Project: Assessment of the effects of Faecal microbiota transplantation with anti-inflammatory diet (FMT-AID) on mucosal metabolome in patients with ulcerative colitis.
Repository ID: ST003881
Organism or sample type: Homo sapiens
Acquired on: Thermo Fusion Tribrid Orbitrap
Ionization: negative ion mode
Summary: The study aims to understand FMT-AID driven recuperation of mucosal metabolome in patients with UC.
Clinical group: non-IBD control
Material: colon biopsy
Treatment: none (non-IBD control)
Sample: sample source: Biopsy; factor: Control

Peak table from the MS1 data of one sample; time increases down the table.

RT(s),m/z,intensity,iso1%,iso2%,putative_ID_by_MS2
238,135.0312,5.6e5,6,-,
238,365.0511,4.2e5,-,-,
238,267.0837,3.6e5,-,-,
240,267.0741,6.7e7,12,1,
240,535.1557,1.4e7,25,4,C20H23N8O10-
240,91.0037,1.2e6,-,-,
240,550.1664,1.1e6,18,-,
240,89.0244,1.0e6,-,-,
240,571.1323,6.4e5,20,27,C20H24ClN8O10-
241,282.0848,3.2e6,10,-,
241,267.0822,3.8e5,-,-,
243,335.0616,2.4e6,11,1,
243,411.9968,5.8e5,-,-,
243,131.0349,5.5e5,-,-,C5H7O4-
247,116.9284,2.4e6,-,-,
248,320.0627,3.4e6,13,2,C11H14NO10-
248,302.0521,1.3e6,10,-,C11H12NO9-
250,91.0035,2.0e6,-,-,
250,342.0447,6.7e5,-,-,C11H13NNaO10-
252,429.1269,3.6e6,18,2,
252,89.0243,1.5e6,-,-,
253,497.1145,4.5e5,16,-,C17H22N4NaO12-
253,465.1036,3.4e5,14,26,C16H22ClN4O10-
255,116.9283,2.8e6,-,-,
255,475.1324,1.1e6,18,-,
257,346.0560,6.3e5,11,-,C10H13N5O7P-
259,116.9284,2.6e6,-,-,
259,89.0242,1.5e6,-,-,
259,112.9855,1.5e6,-,-,
259,235.9262,1.3e6,4,-,
259,365.1358,7.7e5,19,-,
259,207.9312,5.7e5,3,-,
259,190.9283,5.0e5,2,-,
260,91.0035,2.2e6,-,-,
260,548.1043,6.9e5,19,-,
260,323.0287,5.8e5,9,-,
264,225.0615,5.7e5,7,-,C7H13O8-
264,155.8739,3.2e5,-,-,
266,164.0714,7.8e5,10,-,C9H11NO2 [M-H]-
266,232.0589,3.9e5,9,-,
271,91.0034,1.7e6,-,-,
274,392.1199,3.7e5,-,-,C15H22NO11-
281,89.0242,1.3e6,-,-,
281,492.1559,4.0e5,21,-,
286,91.0034,2.0e6,-,-,
286,112.9854,1.0e6,-,-,
292,116.9282,1.9e6,-,-,
299,116.9283,2.0e6,-,-,
299,342.1058,1.1e6,11,-,C12H16N5O7-
304,91.0035,1.9e6,-,-,
304,218.1034,1.7e6,10,-,
312,331.0802,6.7e5,8,-,
314,415.2316,3.0e5,18,-,C17H31N6O6-
321,330.0769,5.3e6,-,-,C12H16N3O6S-
321,352.0589,7.6e5,12,4,C12H15N3NaO6S-
323,112.9855,1.3e6,-,-,C2F3O2-
326,117.0554,1.1e6,5,-,
328,115.9206,1.2e6,-,-,
330,145.0505,6.4e5,5,-,
332,112.9855,1.4e6,-,-,C2F3O2-
335,116.9283,2.2e6,-,-,
335,146.9658,4.8e5,-,-,
335,146.9385,3.2e5,-,-,
337,186.0561,4.4e5,11,-,C11H8NO2-
339,91.0037,1.9e6,-,-,
339,112.9857,1.5e6,-,-,C2F3O2-
340,190.0513,1.0e6,-,-,C10H8NO3-
340,240.9947,4.3e5,-,-,
345,181.0508,4.5e5,-,-,
347,215.0827,4.5e5,-,-,
349,203.0826,2.1e6,11,-,C11H11N2O2-
349,301.0810,3.1e5,-,-,
351,190.0537,8.6e5,7,4,C10H8NO3-
352,115.9206,1.4e6,-,-,
354,91.0036,2.0e6,-,-,
356,116.9284,2.3e6,-,-,
358,190.0513,1.1e6,11,-,C10H8NO3-
358,132.8678,3.6e5,-,-,
361,508.1187,3.4e5,17,-,
363,235.9262,9.2e5,-,-,
368,137.0243,4.6e6,7,-,
368,93.0345,3.0e5,-,-,
377,235.9262,9.3e5,-,-,
380,190.9285,6.5e5,3,-,
385,91.0035,2.7e6,-,-,
387,115.9206,1.4e6,-,-,
389,112.9855,2.0e6,2,1,C2F3O2-
391,221.9469,6.4e5,-,-,
392,174.9560,1.0e6,-,-,
392,392.1205,3.4e5,15,-,C15H22NO11-
398,116.9283,2.7e6,-,-,
398,112.9855,1.9e6,-,-,C2F3O2-
403,91.0035,2.0e6,-,-,
403,121.0293,5.5e5,7,-,
409,115.9206,1.8e6,-,-,
409,235.9262,8.0e5,-,-,
411,146.9658,6.2e5,-,-,
427,115.9206,1.9e6,-,-,
432,112.9855,1.8e6,-,-,C2F3O2-
439,116.9284,2.5e6,-,-,
439,112.9856,1.7e6,-,-,C2F3O2-
441,536.3211,6.5e5,24,3,C25H42N7O6-
441,460.2421,5.0e5,19,3,C19H34N5O8-
446,131.0712,3.6e5,7,-,
446,158.9785,3.4e5,-,-,
448,91.0035,1.9e6,-,-,
449,167.0349,3.5e5,-,-,
451,845.8881,4.0e5,91,-,
455,230.9970,4.4e5,8,5,C8H7O6S-
456,91.0035,1.9e6,-,-,
462,214.0486,3.0e5,-,-,C5H13NO6P-
463,115.9207,2.1e6,-,-,
469,112.9856,1.8e6,-,-,
472,219.0307,2.9e6,5,3,
474,115.9207,2.1e6,-,-,
474,183.0663,6.4e5,-,-,C9H11O4-
476,173.0819,1.4e6,8,-,Suberic acid; C8H14O4 [M-H]-
479,112.9856,1.8e6,-,-,C2F3O2-
483,116.9283,2.7e6,-,-,
486,91.0036,1.8e6,-,-,
491,152.0433,3.5e5,-,-,
493,116.9284,2.5e6,-,-,
493,91.0036,1.7e6,-,-,
493,255.0879,4.1e5,-,-,C12H15O6-
495,165.0193,6.4e5,8,-,C8H5O4-
495,343.1406,4.0e5,17,-,
495,261.1348,3.7e5,-,-,C12H21O6-
497,171.0663,7.4e5,8,-,C8H11O4-
500,112.9857,1.8e6,-,-,C2F3O2-
502,116.9283,2.9e6,-,-,
504,91.0036,1.7e6,-,-,
505,130.9441,8.3e5,-,-,
509,187.0977,4.6e6,10,-,C9H15O4-
509,209.0797,5.7e5,9,-,
512,171.1027,3.0e5,-,-,
514,145.0870,1.0e6,7,-,
516,116.9283,2.8e6,-,-,
516,506.2441,3.2e5,22,-,
524,91.0036,1.5e6,-,-,
524,165.0557,4.0e5,-,-,
526,130.9441,9.3e5,-,-,
528,159.1027,3.5e5,-,-,
530,137.0244,1.3e6,7,-,C7H5O3-
531,405.1929,9.5e5,25,-,C22H29O7-
531,491.1392,5.2e5,27,-,
533,116.9284,2.9e6,-,-,
533,130.9442,1.0e6,-,-,
533,201.1134,7.8e5,-,-,C10H17O4-
533,422.1832,7.3e5,22,-,
533,371.2448,3.0e5,21,-,C20H35O6-
538,112.9857,1.6e6,-,-,C2F3O2-
538,91.0037,1.3e6,-,-,
538,100.9336,1.0e6,-,-,
540,228.1609,3.5e5,-,-,
543,130.9442,1.1e6,1,-,
543,259.0287,6.9e5,-,-,
545,91.0036,1.3e6,-,-,
545,159.1027,3.1e5,7,-,
549,179.0715,2.2e6,11,-,
549,385.2242,1.4e6,21,-,C20H33O7-
549,251.0930,4.7e5,13,-,C13H15O5-
549,129.0558,3.5e5,6,-,
549,134.8946,3.5e5,-,-,
550,347.2448,3.0e5,16,-,
552,293.0501,8.0e5,-,-,
552,247.0443,6.6e5,-,-,
552,144.9234,4.3e5,-,-,
552,215.1291,3.6e5,-,-,C11H19O4-
554,221.0822,5.2e5,12,-,
554,253.1450,3.5e5,14,-,C14H21O4-
554,371.2447,3.2e5,18,-,C20H35O6-
556,112.9857,1.8e6,-,-,C2F3O2-
556,91.0036,1.3e6,-,-,
557,242.1766,4.5e6,14,-,C13H24NO3-
557,369.2293,3.7e6,22,2,TXB2; C20H34O6 [M-H]-
557,367.2136,1.3e6,21,2,
557,310.1643,7.6e5,-,-,C14H25NNaO5-
557,437.2168,5.8e5,23,-,
557,313.1201,4.1e5,16,-,
557,227.1292,3.4e5,12,-,
559,193.0872,2.3e6,12,-,
559,390.2507,3.0e5,-,-,
561,160.8422,1.7e6,-,-,
561,162.8392,1.7e6,2,31,
561,170.8710,5.4e5,-,-,
561,821.4006,4.8e5,-,-,
561,126.8811,4.1e5,-,-,
561,172.8680,3.9e5,-,-,
563,115.9208,2.3e6,-,-,
563,660.1698,1.6e6,41,8,
563,239.0930,1.3e6,11,-,CMPF; C12H16O5 [M-H]-
563,414.2146,8.8e5,21,-,
563,207.1029,7.7e5,12,-,C12H15O3-
563,251.0930,5.6e5,11,-,
564,351.2187,5.3e6,22,2,
564,91.0036,1.1e6,-,-,
564,329.2343,1.0e6,18,-,
564,419.2065,8.3e5,22,-,
564,333.2081,5.5e5,-,-,
564,387.1956,4.8e5,22,29,
